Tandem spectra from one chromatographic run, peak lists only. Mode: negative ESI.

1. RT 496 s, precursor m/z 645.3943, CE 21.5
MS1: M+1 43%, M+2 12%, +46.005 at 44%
Dominant, above 60% of base peak: m/z 645.3942
Major, 25-60%: m/z 163.0325
Minor, 5-25%: m/z 389.1529	287.1222	407.1648	333.1273	70.9878
Trace, below 5%: m/z 147.0551	164.0353	165.0290	361.1600	305.1323	617.3939	255.2330	158.9747	171.1013	223.7844	217.0433	155.1245	502.8504	413.0626	384.8770

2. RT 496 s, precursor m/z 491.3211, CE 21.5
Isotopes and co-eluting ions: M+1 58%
Dominant, above 60% of base peak: m/z 491.3199
Minor, 5-25%: m/z 163.0325
Trace, below 5%: m/z 193.9262	177.0483	188.0854	118.9972	206.7588	124.9396

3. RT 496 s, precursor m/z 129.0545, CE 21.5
Dominant, above 60% of base peak: m/z 99.9244
Major, 25-60%: m/z 85.0279	84.9371
Minor, 5-25%: m/z 84.9837	79.0359

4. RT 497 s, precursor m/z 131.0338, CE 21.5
Dominant, above 60% of base peak: m/z 113.9249
Major, 25-60%: m/z 99.9244
Minor, 5-25%: m/z 87.0438	131.0337	85.0646	98.9377

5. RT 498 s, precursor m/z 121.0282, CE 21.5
Dominant, above 60% of base peak: m/z 121.0281
Trace, below 5%: m/z 94.0282

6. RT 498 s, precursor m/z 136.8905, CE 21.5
Dominant, above 60% of base peak: m/z 136.8905
Major, 25-60%: m/z 93.0332
Minor, 5-25%: m/z 70.5942	70.5900
Trace, below 5%: m/z 92.1861	51.4442

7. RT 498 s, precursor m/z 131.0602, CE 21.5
Dominant, above 60% of base peak: m/z 131.0603	113.9249
Minor, 5-25%: m/z 99.9243	87.0437
Trace, below 5%: m/z 98.9377

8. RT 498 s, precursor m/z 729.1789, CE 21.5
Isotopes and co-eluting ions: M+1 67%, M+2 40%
Dominant, above 60% of base peak: m/z 165.0399
Major, 25-60%: m/z 91.0206
Minor, 5-25%: m/z 239.0592	223.0278	70.9674	163.0323
Trace, below 5%: m/z 297.0479

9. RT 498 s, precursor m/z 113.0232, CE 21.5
Dominant, above 60% of base peak: m/z 68.9943

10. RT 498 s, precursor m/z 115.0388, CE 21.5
Dominant, above 60% of base peak: m/z 99.9243
Minor, 5-25%: m/z 69.0666	97.9299	68.9943

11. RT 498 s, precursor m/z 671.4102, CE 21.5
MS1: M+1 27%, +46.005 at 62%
Dominant, above 60% of base peak: m/z 671.4097
Major, 25-60%: m/z 163.0323
Minor, 5-25%: m/z 287.1222	407.1617	389.1541	333.1282	70.8986	147.0556
Trace, below 5%: m/z 70.9030	407.1144	157.8303	281.2487	311.1534	268.2004	52.9111	288.1346	161.0491

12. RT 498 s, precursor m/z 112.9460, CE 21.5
Dominant, above 60% of base peak: m/z 68.9942

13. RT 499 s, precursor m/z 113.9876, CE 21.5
Dominant, above 60% of base peak: m/z 68.9943	69.9976
Major, 25-60%: m/z 97.9299
Minor, 5-25%: m/z 113.9875

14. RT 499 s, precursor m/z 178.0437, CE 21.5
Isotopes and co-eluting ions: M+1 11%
Dominant, above 60% of base peak: m/z 178.0436	162.0246
Minor, 5-25%: m/z 134.8742	146.0468	134.9869
Trace, below 5%: m/z 161.8877	135.0443	84.9887	162.8876	162.0448	145.0401

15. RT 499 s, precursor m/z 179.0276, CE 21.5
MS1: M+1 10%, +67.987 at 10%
Dominant, above 60% of base peak: m/z 179.0276
Minor, 5-25%: m/z 69.9909	146.0479	134.8741	134.9866	162.0245	84.9893
Trace, below 5%: m/z 145.0393	163.0280	162.8885	150.9530	115.9190	147.1519

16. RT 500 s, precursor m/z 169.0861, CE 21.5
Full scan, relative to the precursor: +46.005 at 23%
Dominant, above 60% of base peak: m/z 125.0958	169.0861
Minor, 5-25%: m/z 97.0643	125.0593

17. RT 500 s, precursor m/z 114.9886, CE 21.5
Dominant, above 60% of base peak: m/z 99.9243
Minor, 5-25%: m/z 97.9300	68.9943

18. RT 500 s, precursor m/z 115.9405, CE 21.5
Dominant, above 60% of base peak: m/z 99.9244

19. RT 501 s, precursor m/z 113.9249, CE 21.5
Dominant, above 60% of base peak: m/z 113.9249
Minor, 5-25%: m/z 68.9943	69.9976	97.9299

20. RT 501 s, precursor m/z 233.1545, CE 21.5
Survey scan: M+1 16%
Dominant, above 60% of base peak: m/z 233.1543
Trace, below 5%: m/z 83.0484	163.0321	188.9405	200.9003	54.0659	114.0301	65.9771

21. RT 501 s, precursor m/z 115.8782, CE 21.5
Dominant, above 60% of base peak: m/z 99.9244
Minor, 5-25%: m/z 115.8773

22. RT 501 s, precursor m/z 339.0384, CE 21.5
Dominant, above 60% of base peak: m/z 339.0380
Major, 25-60%: m/z 176.0042
Minor, 5-25%: m/z 248.8255	177.0119	163.1122
Trace, below 5%: m/z 321.2075	294.9014	247.8171	83.0376	203.8851	336.7442	128.1000	323.0134	63.9357	62.9400

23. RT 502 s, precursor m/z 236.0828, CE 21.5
Dominant, above 60% of base peak: m/z 178.0402
Major, 25-60%: m/z 176.0243	174.0087	103.9188
Minor, 5-25%: m/z 236.0832	91.9300	145.9298	87.9235	106.0153	197.9331

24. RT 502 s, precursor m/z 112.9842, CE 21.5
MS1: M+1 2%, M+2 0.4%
Dominant, above 60% of base peak: m/z 68.9943
Minor, 5-25%: m/z 112.9842

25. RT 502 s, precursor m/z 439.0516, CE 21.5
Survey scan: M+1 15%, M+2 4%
Dominant, above 60% of base peak: m/z 325.0588	112.9842
Minor, 5-25%: m/z 68.9943

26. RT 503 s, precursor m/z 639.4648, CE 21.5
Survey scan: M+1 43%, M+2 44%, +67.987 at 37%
Dominant, above 60% of base peak: m/z 554.7311	401.2291	378.3851	154.0568	620.8761	325.1855	51.9654	204.8633

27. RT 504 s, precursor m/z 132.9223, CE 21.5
Dominant, above 60% of base peak: m/z 115.9194
Minor, 5-25%: m/z 132.9223	100.9323
Trace, below 5%: m/z 116.9193

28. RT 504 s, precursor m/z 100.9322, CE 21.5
Dominant, above 60% of base peak: m/z 100.9322
Trace, below 5%: m/z 69.6243	69.6200

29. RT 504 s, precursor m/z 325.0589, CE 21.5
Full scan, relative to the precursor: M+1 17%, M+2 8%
Dominant, above 60% of base peak: m/z 325.0588
Major, 25-60%: m/z 162.0247
Minor, 5-25%: m/z 163.0325

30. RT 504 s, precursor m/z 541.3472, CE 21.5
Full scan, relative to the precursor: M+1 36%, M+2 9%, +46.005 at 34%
Dominant, above 60% of base peak: m/z 541.3469
Major, 25-60%: m/z 163.0326
Minor, 5-25%: m/z 513.3515
Trace, below 5%: m/z 147.0549	333.1652	400.1564	165.0284	393.8055	479.3690

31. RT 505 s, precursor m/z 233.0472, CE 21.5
Dominant, above 60% of base peak: m/z 233.0468
Minor, 5-25%: m/z 83.0486
Trace, below 5%: m/z 188.9421	87.9010	78.9935

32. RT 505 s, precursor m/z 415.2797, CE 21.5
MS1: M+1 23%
Dominant, above 60% of base peak: m/z 415.2791
Major, 25-60%: m/z 163.0323
Minor, 5-25%: m/z 387.2843	147.0553
Trace, below 5%: m/z 208.2655	162.0258	325.9826	185.7974	342.1110	124.9236	90.0371	53.8929

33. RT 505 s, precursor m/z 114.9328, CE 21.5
Dominant, above 60% of base peak: m/z 114.9328	99.9244
Minor, 5-25%: m/z 97.9299	68.9943

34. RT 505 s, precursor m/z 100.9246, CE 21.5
Dominant, above 60% of base peak: m/z 100.9247
Trace, below 5%: m/z 83.9294

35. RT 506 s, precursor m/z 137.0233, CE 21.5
Dominant, above 60% of base peak: m/z 93.0332	137.0235
Major, 25-60%: m/z 70.9501
Minor, 5-25%: m/z 82.1105

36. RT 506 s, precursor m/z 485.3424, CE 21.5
Dominant, above 60% of base peak: m/z 158.9745	485.3427
Major, 25-60%: m/z 115.9194
Minor, 5-25%: m/z 100.9322	325.0577	159.9754
Trace, below 5%: m/z 53.9278

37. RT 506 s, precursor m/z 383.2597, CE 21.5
Dominant, above 60% of base peak: m/z 383.2589
Minor, 5-25%: m/z 337.2173	116.9269
Trace, below 5%: m/z 163.0330	254.9945	103.0815	50.0462	87.9573

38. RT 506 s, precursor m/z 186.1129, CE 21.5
Dominant, above 60% of base peak: m/z 186.1126
Major, 25-60%: m/z 125.0959	158.8921
Minor, 5-25%: m/z 142.8968
Trace, below 5%: m/z 100.1229	87.0081	121.0969

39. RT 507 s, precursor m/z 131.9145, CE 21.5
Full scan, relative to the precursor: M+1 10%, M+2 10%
Dominant, above 60% of base peak: m/z 115.9194
Minor, 5-25%: m/z 99.9243	100.9321

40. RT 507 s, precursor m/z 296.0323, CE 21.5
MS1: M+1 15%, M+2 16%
Dominant, above 60% of base peak: m/z 296.0322
Trace, below 5%: m/z 219.2719	264.1234	60.9272	119.8713	66.8925

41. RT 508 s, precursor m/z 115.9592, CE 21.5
Dominant, above 60% of base peak: m/z 99.9243

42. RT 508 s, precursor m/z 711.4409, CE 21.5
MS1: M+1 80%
Dominant, above 60% of base peak: m/z 711.4410
Major, 25-60%: m/z 68.9607
Minor, 5-25%: m/z 163.0329	68.9565	431.2012	357.1641	375.1765	449.2105	79.0509
Trace, below 5%: m/z 295.2294	659.5536	344.7984	145.8860	598.9128	333.0285

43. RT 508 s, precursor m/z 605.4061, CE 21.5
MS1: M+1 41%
Dominant, above 60% of base peak: m/z 163.0325

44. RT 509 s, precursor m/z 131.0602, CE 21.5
Dominant, above 60% of base peak: m/z 131.0603	113.9249
Minor, 5-25%: m/z 99.9244	87.0437	98.9379

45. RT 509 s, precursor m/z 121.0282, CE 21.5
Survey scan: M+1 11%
Dominant, above 60% of base peak: m/z 121.0281
Minor, 5-25%: m/z 70.9662
Trace, below 5%: m/z 68.0198	84.0566	70.0474

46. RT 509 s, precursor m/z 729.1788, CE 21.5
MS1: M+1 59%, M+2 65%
Dominant, above 60% of base peak: m/z 165.0398
Major, 25-60%: m/z 91.0205
Minor, 5-25%: m/z 239.0600	163.0324	223.0279	165.9786
Trace, below 5%: m/z 297.0485

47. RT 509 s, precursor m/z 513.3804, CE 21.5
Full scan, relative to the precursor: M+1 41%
Dominant, above 60% of base peak: m/z 513.3816	283.2647	229.1077	111.0801	163.0325
Major, 25-60%: m/z 247.1184	173.0804
Minor, 5-25%: m/z 271.0915	241.2169	267.7232	114.9453	57.0433	108.9765

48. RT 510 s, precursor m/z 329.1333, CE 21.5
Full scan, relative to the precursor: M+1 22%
Dominant, above 60% of base peak: m/z 163.0326

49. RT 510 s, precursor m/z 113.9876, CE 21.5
Dominant, above 60% of base peak: m/z 68.9943	69.9976
Major, 25-60%: m/z 97.9298
Minor, 5-25%: m/z 113.9875

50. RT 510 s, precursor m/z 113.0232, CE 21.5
Dominant, above 60% of base peak: m/z 68.9943

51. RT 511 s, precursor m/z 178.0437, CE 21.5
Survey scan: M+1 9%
Dominant, above 60% of base peak: m/z 178.0434	162.0246
Minor, 5-25%: m/z 134.8738	146.0473	134.9865	116.9194
Trace, below 5%: m/z 161.8877	84.9892	162.8876

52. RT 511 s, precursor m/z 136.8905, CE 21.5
Dominant, above 60% of base peak: m/z 136.8905
Major, 25-60%: m/z 93.0331
Minor, 5-25%: m/z 71.0397	71.0354
Trace, below 5%: m/z 60.9534

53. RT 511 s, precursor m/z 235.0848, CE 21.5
Dominant, above 60% of base peak: m/z 145.0156	71.0163
Major, 25-60%: m/z 146.9593	90.9320	71.0201	106.9272	173.0100	103.9190
Minor, 5-25%: m/z 102.9319	128.9846	145.1626	129.1688

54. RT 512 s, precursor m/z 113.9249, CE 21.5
Dominant, above 60% of base peak: m/z 113.9249
Minor, 5-25%: m/z 68.9943	69.9976	97.9297

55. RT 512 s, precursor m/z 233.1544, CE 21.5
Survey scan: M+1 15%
Dominant, above 60% of base peak: m/z 233.1543
Trace, below 5%: m/z 83.0484	188.9425	110.1059	205.0468	84.0098	148.8695

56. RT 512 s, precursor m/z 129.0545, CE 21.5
Dominant, above 60% of base peak: m/z 99.9244
Major, 25-60%: m/z 84.9834
Minor, 5-25%: m/z 85.0278	129.0545	84.9370

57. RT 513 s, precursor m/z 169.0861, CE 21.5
Dominant, above 60% of base peak: m/z 125.0959	70.0359
Major, 25-60%: m/z 169.0862
Minor, 5-25%: m/z 97.0644	125.0593	149.1838

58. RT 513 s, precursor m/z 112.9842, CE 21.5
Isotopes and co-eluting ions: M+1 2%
Dominant, above 60% of base peak: m/z 68.9942
Minor, 5-25%: m/z 112.9842

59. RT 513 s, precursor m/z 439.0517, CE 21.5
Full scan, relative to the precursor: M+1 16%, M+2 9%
Dominant, above 60% of base peak: m/z 325.0588	112.9842
Minor, 5-25%: m/z 68.9941
Trace, below 5%: m/z 71.0517

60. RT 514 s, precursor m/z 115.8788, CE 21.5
Dominant, above 60% of base peak: m/z 99.9244
Minor, 5-25%: m/z 70.2147

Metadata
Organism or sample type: Solanum lycopersicum
MS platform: Thermo Q Exactive Plus Orbitrap
Preparation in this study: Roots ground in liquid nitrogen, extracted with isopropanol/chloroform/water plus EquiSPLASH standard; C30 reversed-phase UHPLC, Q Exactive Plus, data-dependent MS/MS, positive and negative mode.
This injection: method: C30 reversed phase, negative mode; extract: isopropanol/chloroform/methanol lipid extraction; treatment: control (no waterlogging); material: roots; strain: Moneymaker
Study: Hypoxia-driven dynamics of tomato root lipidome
